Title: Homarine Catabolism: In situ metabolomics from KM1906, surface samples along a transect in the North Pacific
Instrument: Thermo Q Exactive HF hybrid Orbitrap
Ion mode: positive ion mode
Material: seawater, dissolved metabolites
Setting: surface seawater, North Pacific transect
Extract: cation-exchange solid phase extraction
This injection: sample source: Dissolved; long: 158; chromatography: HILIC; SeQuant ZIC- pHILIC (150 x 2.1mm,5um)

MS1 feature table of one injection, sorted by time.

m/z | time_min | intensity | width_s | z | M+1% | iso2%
495.116 | 12.44 | 2.8e4 | 15 | - | - | -
815.284 | 12.44 | 2.7e4 | 9 | - | - | -
455.085 | 12.44 | 2.6e4 | 11 | - | - | -
189.060 | 12.44 | 2.5e4 | 17 | - | - | -
353.936 | 12.44 | 1.9e4 | 27 | - | - | -
392.116 | 12.44 | 1.8e4 | 13 | - | - | -
567.092 | 12.44 | 1.6e4 | 7 | - | - | -
124.044 | 12.44 | 1.6e4 | 39 | - | - | -
99.067 | 12.44 | 1.5e4 | 11 | - | - | -
417.126 | 12.46 | 3.3e4 | 11 | - | - | -
475.110 | 12.46 | 1.7e4 | 17 | - | - | -
467.119 | 12.47 | 2.0e4 | 128 | - | - | -
102.046 | 12.47 | 1.7e4 | 15 | - | - | -
400.222 | 12.49 | 5.2e4 | 15 | - | - | -
374.195 | 12.49 | 4.9e4 | 14 | - | - | -
375.139 | 12.49 | 4.1e4 | 13 | - | - | -
730.300 | 12.49 | 3.7e4 | 12 | - | - | -
337.153 | 12.49 | 3.6e4 | 16 | - | - | -
89.042 | 12.49 | 2.3e4 | 14 | - | - | -
370.184 | 12.49 | 1.7e4 | 12 | - | - | -
186.197 | 12.49 | 1.6e4 | 30 | - | - | -
543.162 | 12.50 | 5.9e4 | 11 | - | - | -
588.234 | 12.50 | 5.1e4 | 12 | - | - | -
726.348 | 12.50 | 3.8e4 | 10 | - | - | -
537.145 | 12.50 | 2.8e4 | 9 | - | - | -
455.123 | 12.50 | 1.8e4 | 7 | - | - | -
227.264 | 12.50 | 1.7e4 | 15 | - | - | -
193.095 | 12.50 | 1.7e4 | 32 | - | - | -
520.176 | 12.52 | 2.4e4 | 10 | - | - | -
117.139 | 12.52 | 1.7e4 | 94 | - | - | -
211.097 | 12.52 | 1.6e4 | 28 | - | - | -
515.163 | 12.53 | 4.4e4 | 10 | - | - | -
462.124 | 12.53 | 3.2e4 | 15 | - | - | -
329.979 | 12.53 | 2.3e4 | 15 | - | - | -
202.033 | 12.55 | 3.9e4 | 11 | - | - | -
234.134 | 12.55 | 2.0e4 | 17 | - | - | -
346.066 | 12.55 | 1.9e4 | 9 | - | - | -
208.050 | 12.55 | 1.8e4 | 9 | - | - | -
329.280 | 12.56 | 1.8e4 | 12 | - | - | -
288.014 | 12.56 | 1.7e4 | 72 | - | - | -
357.099 | 12.56 | 1.6e4 | 68 | - | - | -
416.374 | 12.56 | 1.5e4 | 16 | - | - | -
176.067 | 12.58 | 2.0e4 | 10 | - | - | -
182.997 | 12.58 | 1.7e4 | 11 | - | - | -
311.057 | 12.60 | 6.9e4 | 8 | - | - | -
243.059 | 12.60 | 5.9e4 | 13 | - | - | -
333.039 | 12.60 | 4.6e4 | 10 | - | - | -
549.170 | 12.60 | 4.2e4 | 11 | - | - | -
265.041 | 12.60 | 4.2e4 | 12 | - | - | -
571.152 | 12.60 | 4.2e4 | 10 | - | - | -
544.214 | 12.60 | 2.1e4 | 10 | - | - | -
355.021 | 12.60 | 2.0e4 | 10 | - | - | -
444.962 | 12.60 | 1.9e4 | 8 | - | - | -
360.181 | 12.60 | 1.8e4 | 24 | - | - | -
328.945 | 12.60 | 1.7e4 | 11 | - | - | -
226.047 | 12.61 | 4.7e4 | 11 | - | - | -
227.082 | 12.61 | 2.6e4 | 12 | - | - | -
242.025 | 12.61 | 2.3e4 | 11 | - | - | -
204.979 | 12.61 | 2.2e4 | 13 | - | - | -
112.095 | 12.61 | 2.1e4 | 10 | - | - | -
340.349 | 12.61 | 1.7e4 | 15 | - | - | -
264.007 | 12.63 | 4.6e4 | 15 | - | - | -
224.014 | 12.63 | 4.4e4 | 12 | - | - | -
383.010 | 12.63 | 2.1e4 | 8 | - | - | -
248.030 | 12.64 | 2.2e4 | 12 | - | - | -
593.134 | 12.64 | 1.9e4 | 10 | - | - | -
246.099 | 12.64 | 1.7e4 | 51 | - | - | -
174.034 | 12.64 | 1.5e4 | 11 | - | - | -
172.024 | 12.66 | 3.8e4 | 12 | - | - | -
92.071 | 12.66 | 2.1e4 | 47 | - | - | -
194.007 | 12.69 | 1.7e4 | 11 | - | - | -
190.057 | 12.71 | 4.3e4 | 14 | - | - | -
258.021 | 12.71 | 3.6e4 | 15 | - | - | -
215.988 | 12.71 | 2.6e4 | 14 | - | - | -
175.027 | 12.71 | 2.5e4 | 12 | - | - | -
232.968 | 12.71 | 2.1e4 | 13 | - | - | -
183.161 | 12.71 | 1.5e4 | 22 | - | - | -
293.031 | 12.72 | 2.3e4 | 13 | - | - | -
236.039 | 12.72 | 2.0e4 | 16 | - | - | -
411.000 | 12.72 | 1.5e4 | 6 | - | - | -
278.969 | 12.74 | 3.6e4 | 11 | - | - | -
273.986 | 12.74 | 2.4e4 | 13 | - | - | -
179.064 | 12.74 | 1.7e4 | 73 | - | - | -
120.056 | 12.75 | 4.7e4 | 15 | - | - | -
96.056 | 12.75 | 4.6e4 | 18 | - | - | -
85.051 | 12.75 | 3.9e4 | 14 | - | - | -
123.056 | 12.75 | 3.7e4 | 21 | - | - | -
159.022 | 12.75 | 3.0e4 | 6 | - | - | -
97.051 | 12.75 | 2.9e4 | 13 | - | - | -
107.061 | 12.75 | 2.2e4 | 8 | - | - | -
197.009 | 12.75 | 2.0e4 | 37 | - | - | -
93.045 | 12.75 | 2.0e4 | 37 | - | - | -
252.004 | 12.75 | 1.9e4 | 8 | - | - | -
108.045 | 12.75 | 1.8e4 | 23 | - | - | -
213.078 | 12.75 | 1.7e4 | 26 | - | - | -
144.081 | 12.75 | 1.6e4 | 34 | - | - | -
344.941 | 12.75 | 1.5e4 | 7 | - | - | -
232.114 | 12.75 | 1.5e4 | 14 | - | - | -
96.045 | 12.77 | 5.5e4 | 21 | - | - | -
85.077 | 12.77 | 3.0e4 | 13 | - | - | -
